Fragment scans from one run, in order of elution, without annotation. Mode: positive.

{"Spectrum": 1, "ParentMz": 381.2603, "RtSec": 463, "MZ": [381.2599,171.0616,173.0772,120.0922,245.0666,193.0090,265.1305,353.9599,115.9625,129.0583,276.8673,282.1979,258.9225,287.1615,379.1904,178.0159,246.9257,116.9803], "ab": [100,40,16,8,8,7,6,6,6,6,6,6,6,6,6,6,6,6]}

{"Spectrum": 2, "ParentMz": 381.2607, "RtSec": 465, "MZ": [381.2601,171.0630,373.9733,331.2164,173.0812,274.9308,298.9963,105.0713,265.1257,313.2068,174.0863,151.1173,329.9609,204.8897,264.1346,131.9330,327.1002,152.9937], "ab": [100,59,15,15,15,14,13,13,13,12,12,11,11,11,11,11,11,10]}

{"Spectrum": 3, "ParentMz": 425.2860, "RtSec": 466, "MZ": [425.2866,215.0891,217.1025,127.0407,313.2034,216.0999,107.0816,162.0108,230.9042,270.1317,125.0301,133.0609,217.1428,325.7834,415.9914,296.1947,339.1042,357.2284], "ab": [100,76,16,13,13,11,10,9,9,9,9,9,9,9,9,9,9,9]}

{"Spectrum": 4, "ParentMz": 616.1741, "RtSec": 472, "MZ": [616.1761,557.1607,614.1746,558.0180,558.1631,478.0049,256.9828,272.9159,232.9324,467.2148,110.0683,383.1686,559.6708,354.7720,355.0865,395.9636,194.9802,341.1646], "ab": [100,40,17,14,14,10,10,9,9,8,8,8,8,8,8,8,8,8]}

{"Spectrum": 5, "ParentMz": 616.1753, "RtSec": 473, "MZ": [616.1746,557.1596,558.1711,477.9834,152.0573,473.3531,495.0774,337.2035,556.1696,498.1028,213.0847,314.0219,105.9820,587.1426,217.2014,441.1980,546.2420,459.8624], "ab": [100,53,10,10,9,9,9,9,9,8,8,8,8,8,8,8,8,7]}

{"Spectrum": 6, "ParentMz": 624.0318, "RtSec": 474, "MZ": [622.0293,540.0046,477.9879,558.0154], "ab": [100,11,5,4]}

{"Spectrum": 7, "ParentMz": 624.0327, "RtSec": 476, "MZ": [622.0295,540.0049,477.9879], "ab": [100,12,4]}

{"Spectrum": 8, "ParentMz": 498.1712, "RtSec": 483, "MZ": [184.0717,185.0765,453.1829,125.0005,451.1671,119.9224,157.0001,219.9550,203.9944,402.9435,270.8411,424.1851,197.0618,398.0110,139.0377,285.0600,219.0273,495.3781], "ab": [100,23,18,17,16,15,15,13,13,13,13,13,13,13,12,12,12,12]}

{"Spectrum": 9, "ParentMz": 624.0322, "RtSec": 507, "MZ": [622.0289,540.0055,477.9876,558.0154], "ab": [100,12,4,4]}

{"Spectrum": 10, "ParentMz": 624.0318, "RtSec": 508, "MZ": [622.0291,540.0049,477.9886], "ab": [100,11,4]}

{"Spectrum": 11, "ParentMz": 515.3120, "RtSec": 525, "MZ": [459.2461,104.1066,146.9822,313.2719,184.0682,415.2223,478.3204,460.2446,179.1051,190.0491,180.1761,53.9103,313.3285,314.2757,459.3300,421.1238,192.9538,312.1860], "ab": [100,40,26,17,12,12,11,10,9,9,9,9,8,8,8,8,8,8]}

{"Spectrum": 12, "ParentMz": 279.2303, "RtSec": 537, "MZ": [136.9306,184.0708,149.0244,162.9449,192.9532,105.1100,105.0677,72.0444,112.9946,133.1014,150.0293,150.8696,223.1089,117.0685,178.0770,111.0924,146.1005,203.9321], "ab": [100,98,84,65,62,60,51,41,40,39,38,38,37,37,37,36,36,36]}

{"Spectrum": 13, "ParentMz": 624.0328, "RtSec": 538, "MZ": [622.0295,540.0045,477.9883,558.0159], "ab": [100,11,4,4]}

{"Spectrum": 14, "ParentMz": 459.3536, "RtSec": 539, "MZ": [459.3549,417.2335,232.1292,390.1744,257.1549,333.9554,351.9583,287.1379,337.2665,195.0024,453.2199,154.9397,347.1678,372.0806,251.0177,186.9678,239.0055,243.9135], "ab": [100,9,6,6,5,5,5,5,5,5,5,4,4,4,4,4,4,4]}

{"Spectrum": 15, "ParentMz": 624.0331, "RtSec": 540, "MZ": [622.0291,540.0049,477.9884,393.9697,558.0157], "ab": [100,14,6,4,4]}

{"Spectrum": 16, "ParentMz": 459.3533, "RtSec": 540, "MZ": [459.3523,193.0007,229.0323,242.0544,379.2348,399.1811,395.1254,402.1978,436.7626,157.0228,219.9668,340.9442,375.2274,377.2709,102.0673,327.1145,411.0721,417.1679], "ab": [100,10,9,8,8,8,7,7,7,7,7,7,7,7,7,7,7,7]}

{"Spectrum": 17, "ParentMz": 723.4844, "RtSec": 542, "MZ": [723.4854,185.1324,120.0836,129.0999,577.2245,204.0399,519.4164,373.2165,297.1775,686.3615,209.1368,215.9670,273.1491,184.0746,185.1594,204.0627,170.1149,212.1052], "ab": [100,16,16,11,10,10,9,9,8,8,8,8,8,8,8,8,7,7]}

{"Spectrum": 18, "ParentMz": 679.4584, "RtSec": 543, "MZ": [679.4584,123.1392,430.6612,189.0065,519.8470,554.9083,184.0764,215.8941,289.2674,167.0797,290.1335,173.1069,407.2687,152.0561,234.1142,95.0842,165.0970,517.2805], "ab": [100,5,5,5,5,5,5,5,5,4,4,4,4,4,4,4,4,4]}

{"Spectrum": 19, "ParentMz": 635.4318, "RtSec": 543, "MZ": [635.4312,348.6845,244.1838,475.2148,349.9700,489.1469,136.0608,536.8016,164.9259,243.1568,349.2713,544.7104,373.2704,457.2747,120.0749,340.1851,184.0724,450.1279], "ab": [100,4,4,4,4,3,3,3,3,3,3,3,3,3,3,3,3,3]}

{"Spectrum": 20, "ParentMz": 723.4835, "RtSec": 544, "MZ": [723.4862,120.0814,129.1006,227.1772,520.2822,211.1048,465.1893,677.2321,143.1244,217.1342,321.6695,496.1885,580.4001,593.7747,115.9592,554.2904,567.0878,623.2070], "ab": [100,24,17,15,14,14,13,13,13,13,13,13,12,12,12,12,12,12]}

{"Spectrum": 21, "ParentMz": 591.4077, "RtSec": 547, "MZ": [591.4070,254.1515,184.1039,112.0899,308.9911,245.0791,328.2949,297.1466,526.6580,433.1974,561.7230,500.4969,191.9969,303.7999,333.1633,314.9349,477.0970,507.9822], "ab": [100,12,10,10,9,9,9,8,8,8,8,8,7,7,7,7,7,7]}

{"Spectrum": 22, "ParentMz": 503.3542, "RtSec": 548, "MZ": [503.3547,365.3031,184.0710,143.0009,171.9684,323.0970,351.9509,384.8490,293.2465,95.0880,227.7587,283.1136,210.0490,285.2213,294.9304,291.2654,409.2486,321.9261], "ab": [100,10,4,3,3,3,3,3,3,3,3,3,3,3,3,3,3,3]}

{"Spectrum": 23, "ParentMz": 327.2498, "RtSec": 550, "MZ": [327.2490,211.1075,121.1029,129.0655,243.0853,119.0858,225.0789,186.9950,157.1048,226.8655,211.0613,149.1386,213.8543,227.0662,171.0053,109.9161,265.0852,283.1604], "ab": [100,16,13,13,13,13,13,12,11,11,11,11,11,11,11,10,10,10]}

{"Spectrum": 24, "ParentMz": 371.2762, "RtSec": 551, "MZ": [371.2750,331.9569,168.0033,246.9309,253.1669,290.9193,116.0020,186.9705,219.0480,217.0403,287.1918,289.9471,111.0422,118.9774,138.9885,143.0912,174.0416,243.9321], "ab": [100,8,7,6,5,5,5,5,5,4,4,4,4,4,4,4,4,4]}

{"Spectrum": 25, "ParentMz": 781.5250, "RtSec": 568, "MZ": [781.5232,159.0894,371.1581,184.0749,102.0513,187.1418,461.2597,336.1969,110.0775,534.8045,229.1241,190.0737,259.0870,251.1469,338.1642,395.8885,410.7055,637.3139], "ab": [100,10,7,6,5,5,4,4,4,4,4,4,4,3,3,3,3,3]}

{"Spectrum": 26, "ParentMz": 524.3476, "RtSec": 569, "MZ": [184.0657,341.2891,524.3472,104.1025,185.0672,173.0114,506.3371,124.9964], "ab": [100,26,22,15,7,5,5,4]}

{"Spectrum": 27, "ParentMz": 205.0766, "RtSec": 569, "MZ": [149.0167,121.0226,165.1052,150.0201,147.9766,165.9721,176.9518,195.9389,166.9712,193.9601,124.0842,157.9788,116.9796,148.9623,106.0655,178.9590,134.9951,183.0801], "ab": [100,25,13,12,11,10,10,10,10,10,10,10,9,9,9,9,8,8]}

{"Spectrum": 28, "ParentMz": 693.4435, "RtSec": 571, "MZ": [693.4445,184.0690,301.1320,471.2074,528.2192,601.2993,130.0574,610.2664,413.2439,265.0414,377.2393,388.3497,166.0847,525.3087,272.1199,416.2209,229.1338,302.1307], "ab": [100,5,4,3,2,2,2,2,2,2,2,2,2,2,2,2,2,2]}

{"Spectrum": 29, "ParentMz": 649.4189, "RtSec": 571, "MZ": [649.4214,184.0652,301.1277,375.2306,371.1439,297.0476,371.1937,458.7010,296.1444,167.0442,340.8598,372.1501,323.8837,465.0446,258.2415,339.1545,374.2878,647.5436], "ab": [100,15,5,4,3,2,2,2,2,1,1,1,1,1,1,1,1,1]}

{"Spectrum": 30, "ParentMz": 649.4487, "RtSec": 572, "MZ": [649.4473,184.0724,375.2542,371.1727,301.1414,133.0815,375.1772,615.0111,185.0755,645.5647,279.0578,390.2999,213.1572,340.1738,150.1476,292.9706,120.0878,299.1096], "ab": [100,14,3,2,2,2,2,2,1,1,1,1,1,1,1,1,1,1]}

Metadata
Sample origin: Homo sapiens
MS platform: maXis
Preparation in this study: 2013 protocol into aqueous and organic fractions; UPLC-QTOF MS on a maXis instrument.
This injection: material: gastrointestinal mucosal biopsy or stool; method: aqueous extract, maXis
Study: Human dataset
Keywords: Human, Gastrointestinal tract
